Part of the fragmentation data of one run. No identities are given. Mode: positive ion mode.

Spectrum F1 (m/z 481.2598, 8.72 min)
413.265:100 414.267:56 302.140:53 467.077:34 343.873:29 301.137:27 335.222:27 216.916:25 478.357:25 349.182:24 479.355:24 172.129:21 158.965:21 422.254:20

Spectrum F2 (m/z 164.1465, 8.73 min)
164.144:100 149.114:12 145.995:5

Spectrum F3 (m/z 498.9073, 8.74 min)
226.952:100 158.965:54 90.978:31 430.925:26 294.938:25 159.975:21 497.342:21 337.094:19 297.944:19 250.886:17 222.895:17 362.929:16 339.067:16 332.891:14

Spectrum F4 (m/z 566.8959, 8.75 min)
226.952:100 430.925:58 362.925:49 158.968:41 363.933:41 294.934:39 362.954:31 537.918:26 312.318:24 417.230:24 297.271:23 565.354:23 519.218:21 137.128:20

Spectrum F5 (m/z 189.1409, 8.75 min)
189.139:100 159.088:18 149.116:13 80.946:13

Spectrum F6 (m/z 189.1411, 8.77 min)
189.139:100 121.098:14 147.934:13 182.004:6

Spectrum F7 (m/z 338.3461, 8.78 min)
338.343:100 321.317:25 156.139:11 123.120:11 322.323:10 150.126:8 198.184:8 97.101:8 135.118:7 100.079:6 191.164:6 81.068:5 261.256:5 111.119:5

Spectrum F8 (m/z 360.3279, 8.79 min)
360.324:100 226.953:44 158.968:22 90.984:13 294.983:13 303.140:12 230.050:12 90.971:11 102.016:10 358.364:6 254.740:3

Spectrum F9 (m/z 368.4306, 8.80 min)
226.948:100 139.151:87 95.086:86 327.131:75 231.098:73 226.124:72 163.142:70 252.882:52 287.262:48 326.344:48 366.838:48 365.809:33 365.254:31

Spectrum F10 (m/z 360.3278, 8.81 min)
226.952:100 90.976:63 158.961:42 159.117:29 341.302:24 193.123:22 78.976:22 321.911:22 226.035:20 344.235:16 202.021:14 321.869:14 161.208:14 158.133:11

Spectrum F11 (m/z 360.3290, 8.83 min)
226.955:100 158.966:43 90.979:29 306.162:28 124.912:26 338.301:24 93.995:23 358.368:23 351.361:22 225.099:21 341.162:20 186.882:20 232.053:17 240.060:17

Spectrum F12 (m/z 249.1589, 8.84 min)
249.157:100 159.917:43 136.879:27 95.125:5 116.132:5

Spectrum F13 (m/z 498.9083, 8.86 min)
226.954:100 158.966:37 90.979:30 362.924:24 497.383:17 495.419:16 294.940:15 497.325:15 159.971:14 381.315:14 388.841:13 135.006:13 162.001:12 430.907:12

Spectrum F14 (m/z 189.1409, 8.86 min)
189.139:100 149.117:43 160.109:18 108.901:15 144.987:13 147.929:13 165.953:13

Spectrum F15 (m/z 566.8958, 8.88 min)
226.953:100 362.930:94 566.899:76 564.529:62 90.979:60 564.404:57 430.920:56 158.966:47 102.978:44 148.937:40 228.962:38 523.219:38 531.859:36 294.947:36

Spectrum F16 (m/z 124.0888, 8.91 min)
124.087:100 105.954:44 107.122:29 91.028:27

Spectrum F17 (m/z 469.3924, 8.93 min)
469.386:100 265.963:13 198.980:7 129.991:7 200.955:7 123.121:5 123.950:5 151.970:5 94.066:5 331.298:5 198.952:5 467.268:5 394.175:4 217.103:4

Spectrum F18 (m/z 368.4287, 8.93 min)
366.306:100 185.885:73 301.213:72 349.193:72 366.377:72 329.237:69 336.163:63 366.704:54 282.321:52 253.874:44 366.742:39 350.336:35

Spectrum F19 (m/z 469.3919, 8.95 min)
469.388:100 265.959:10 422.369:10 378.866:8 420.828:7 275.132:7 127.092:7 129.989:7 159.963:7 434.251:6 467.335:6 359.141:6 128.859:6 164.112:6

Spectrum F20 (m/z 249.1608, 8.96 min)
249.162:100 234.131:22 198.161:21

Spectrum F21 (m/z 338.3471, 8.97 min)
321.318:100 150.129:91 95.088:90 96.092:75 111.084:69 320.265:67 157.139:65 107.085:63 149.130:63 141.164:59 238.998:57 135.002:54 212.200:53 97.102:52

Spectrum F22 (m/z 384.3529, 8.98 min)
338.343:100 339.344:57 135.120:34 240.243:33 348.287:31 97.111:28 323.324:27 368.334:26 149.126:25 296.168:24 322.312:20 324.327:19 340.278:18 324.151:16

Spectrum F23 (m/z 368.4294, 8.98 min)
368.425:100 232.918:16 158.960:13 324.316:13 243.956:12 366.210:12 329.241:7 300.879:6 366.115:6

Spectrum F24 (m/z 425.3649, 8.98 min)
425.360:100 90.992:25 302.818:25 423.212:23 92.979:19 385.186:19 258.263:18 395.184:18 226.958:16 387.166:16 168.109:15 310.889:15 353.095:15 423.380:14

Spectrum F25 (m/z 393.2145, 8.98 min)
393.212:100 149.026:32 317.131:32 122.927:27 226.958:21 325.213:21 345.148:18 344.805:17 391.143:16 159.118:15 347.189:14 384.266:3

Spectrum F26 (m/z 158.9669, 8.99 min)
90.977:100 91.984:13 91.057:5

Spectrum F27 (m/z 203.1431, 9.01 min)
175.138:100 181.975:93 161.113:76 203.140:75 191.986:59

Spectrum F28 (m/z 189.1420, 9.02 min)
189.139:100 134.094:13 149.120:11 147.930:10 82.950:10 131.090:10 76.075:7 155.142:1

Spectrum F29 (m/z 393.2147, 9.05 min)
393.210:100 363.772:18 386.653:16 173.099:15 391.241:12 391.198:11 198.992:9 346.325:8 216.925:8 375.461:7 309.297:2

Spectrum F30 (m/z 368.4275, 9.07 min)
368.428:100 133.094:14 135.115:13 252.882:12 232.899:11 299.189:11 301.224:11 366.312:7 183.112:1

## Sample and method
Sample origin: Homo sapiens
Instrument: maXis
Sample: material: phone surface swab; method: maXis Impact, ESI positive; extract: ethanol-water (1:1); time: 4 months after first collection (Time2)
Title: Trace detection 10 volunteers 4 months later Time2
Accession: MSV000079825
